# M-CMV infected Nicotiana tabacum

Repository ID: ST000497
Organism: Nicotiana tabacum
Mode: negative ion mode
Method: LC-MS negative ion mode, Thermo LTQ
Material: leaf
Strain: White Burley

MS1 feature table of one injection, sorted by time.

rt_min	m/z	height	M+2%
3.46	411.1	3.3e4	5
3.46	837.2	2.0e4	13
3.46	221.0	8.0e3	-
3.46	518.1	4.8e3	-
3.51	484.2	7.7e3	-
3.54	343.2	4.5e3	21
3.59	490.4	8.3e3	-
3.59	431.3	6.6e3	-
3.60	449.2	4.9e3	-
3.60	835.4	5.3e3	-
3.64	431.3	2.3e4	5
3.64	413.1	1.6e4	7
3.64	228.2	5.0e3	-
3.65	821.3	1.3e5	12
3.65	843.3	4.5e3	27
3.69	698.4	8.2e3	13
3.70	488.5	4.7e3	-
3.73	884.4	5.2e3	17
3.75	803.4	1.2e4	14
3.77	938.1	4.8e3	22
3.81	803.4	6.6e3	-
3.81	453.3	5.3e3	-
3.82	401.3	5.3e3	-
3.82	835.4	1.3e5	13
3.84	357.2	5.2e3	-
3.86	369.1	2.3e4	-
3.86	179.0	1.4e4	-
3.87	453.3	4.5e3	10
3.89	805.4	7.9e3	13
3.90	146.0	6.3e3	-
3.94	413.2	2.0e4	8
3.95	357.2	9.5e3	8
3.95	601.5	4.6e3	12
3.98	819.3	1.5e4	14
4.02	474.4	5.5e3	14
4.04	371.3	1.5e4	9
4.05	395.3	5.7e3	9
4.06	285.2	5.2e3	-
4.06	265.0	5.1e3	-
4.07	242.2	4.9e4	3
4.12	472.4	7.4e3	-
4.13	263.1	5.7e3	-
4.14	158.1	1.9e6	1
4.15	157.2	2.0e5	-
4.15	805.4	2.9e4	12
4.15	204.1	8.5e3	10
4.17	327.2	1.5e5	4
4.17	156.3	4.4e4	-
4.17	155.3	1.3e4	-
4.17	411.0	5.7e3	-
4.17	297.3	4.5e3	-
4.21	321.2	6.1e3	17
4.26	173.1	5.3e3	-
4.27	835.3	1.3e4	15
4.27	821.3	5.6e3	14
4.29	399.2	1.0e4	-
4.37	371.2	5.7e3	20
4.39	329.3	4.9e4	-
4.42	803.4	2.9e5	12
4.42	825.3	1.3e4	13
4.42	401.3	1.0e4	-
4.45	329.3	3.5e4	-
4.45	353.3	1.8e4	5
4.50	83.0	8.7e3	-
4.50	456.5	5.5e3	11
4.52	311.2	1.2e4	-
4.52	409.3	4.6e3	-
4.55	771.4	4.5e3	13
4.59	341.3	6.0e3	-
4.60	309.2	1.2e4	-
4.66	309.2	2.0e4	-
4.68	555.4	5.0e3	8
4.70	453.4	5.6e3	9
4.73	187.1	6.4e3	-
4.73	715.0	5.6e3	13
4.75	293.2	2.4e5	2
4.75	586.9	1.6e4	14
4.75	377.0	1.4e4	6
4.75	329.2	5.8e3	-
4.77	305.1	5.2e3	-
4.83	447.3	1.2e4	7
4.83	311.2	6.5e3	-
4.88	483.1	1.0e4	8
4.88	311.2	8.4e3	-
4.89	197.1	7.3e3	-
4.90	423.3	1.0e4	-
4.91	381.2	5.3e3	-
4.92	667.5	4.9e3	-
4.92	309.2	1.2e4	-
4.93	503.4	8.4e3	-
4.94	435.3	5.2e3	-
4.94	277.2	5.1e3	-
4.95	291.2	1.3e4	-
4.96	569.3	6.1e3	-
4.98	190.2	4.5e5	1
4.99	226.2	2.0e4	-
4.99	188.3	7.5e3	-
5.00	171.2	7.7e3	-
5.02	505.4	8.4e3	30
5.02	309.3	6.4e3	-
5.02	250.3	5.1e3	-
5.04	337.2	2.8e4	8
5.04	292.1	7.9e3	-
5.04	311.3	7.6e3	-
5.04	380.6	6.9e3	-
5.05	299.1	9.8e3	-
5.05	277.2	8.2e3	-
5.05	223.2	4.6e3	-
5.07	523.4	5.4e3	-
5.09	447.2	2.4e4	14
5.09	483.1	9.1e3	-
5.09	697.1	5.4e3	-
5.09	267.3	5.0e3	-
5.09	437.3	1.2e4	-
5.11	269.3	7.7e3	-
5.11	194.1	5.9e3	-
5.12	291.3	3.6e4	-
5.13	293.2	7.5e4	-
5.13	315.4	1.6e4	-
5.14	277.2	1.3e4	-
5.14	313.4	8.2e3	-
5.14	699.1	7.1e3	18
5.16	607.1	7.0e3	-
5.18	315.4	3.0e4	14
5.20	321.2	2.3e4	11
5.20	293.3	1.5e4	-
5.20	635.2	1.0e4	-
5.20	263.3	8.4e3	-
5.21	456.8	3.8e4	-
5.21	413.0	1.9e4	-
5.21	311.4	9.9e3	-
5.21	691.4	4.5e3	16
5.22	179.1	1.7e4	-
5.22	633.1	1.4e4	-
5.22	395.3	4.5e3	-
5.23	222.4	9.2e3	-
5.23	596.5	7.2e3	-
5.23	319.4	6.5e3	-
5.24	621.2	8.8e4	9
5.24	199.2	5.9e4	-
5.27	295.4	5.3e4	-
5.27	277.3	3.8e4	-
5.27	385.3	2.3e4	-
5.27	355.3	5.4e3	-
5.28	249.2	1.3e4	-
5.29	297.3	7.1e4	-
5.29	307.4	9.6e3	-
5.29	593.1	8.0e3	-
5.30	265.2	1.1e5	7
5.30	358.9	1.4e4	-
5.30	663.1	7.7e3	-
5.30	321.3	1.5e4	-
5.30	92.1	7.3e3	-
5.30	933.0	5.0e3	-
5.31	635.2	2.6e5	8
5.31	551.2	1.1e4	12
5.31	238.5	9.8e3	-
5.31	149.1	6.8e3	-
5.31	123.0	6.7e3	-
5.31	671.3	4.9e3	-
5.33	213.3	5.3e5	1
5.33	271.3	4.6e3	-
5.33	299.4	2.2e4	-
5.33	293.4	1.5e4	-
5.33	291.3	6.6e3	-
5.34	859.7	4.7e3	-
5.34	355.2	4.6e3	-
5.35	593.2	2.1e4	-
5.35	577.5	1.1e4	-
5.35	642.7	9.2e3	-
5.35	845.6	6.0e3	-
5.36	311.3	1.8e5	7
5.36	373.0	4.1e4	14
5.36	677.1	2.1e4	9
5.36	309.4	1.3e4	-
5.36	627.5	6.0e3	-
5.36	395.1	5.4e3	-
5.36	844.1	4.9e3	-
5.37	269.4	1.3e4	-
5.37	657.5	2.0e4	-
5.37	641.6	1.4e4	-
5.37	235.3	6.1e3	-
5.37	858.8	4.5e3	-
5.37	747.6	4.4e3	-
5.38	913.4	8.8e4	16
5.38	509.4	5.3e4	-
5.38	431.4	8.1e3	-
5.38	321.4	7.5e3	-
5.38	845.3	6.9e3	-
5.38	421.3	6.5e3	-
5.38	847.2	6.4e3	-
5.38	386.6	4.9e3	-
5.38	352.4	4.9e3	-
5.38	871.3	4.9e3	-
5.39	254.5	2.5e6	2
5.39	252.6	1.3e5	-
5.39	505.4	7.3e4	25
5.39	508.5	3.3e4	-
5.39	683.6	1.6e4	-
5.39	251.6	1.3e4	-
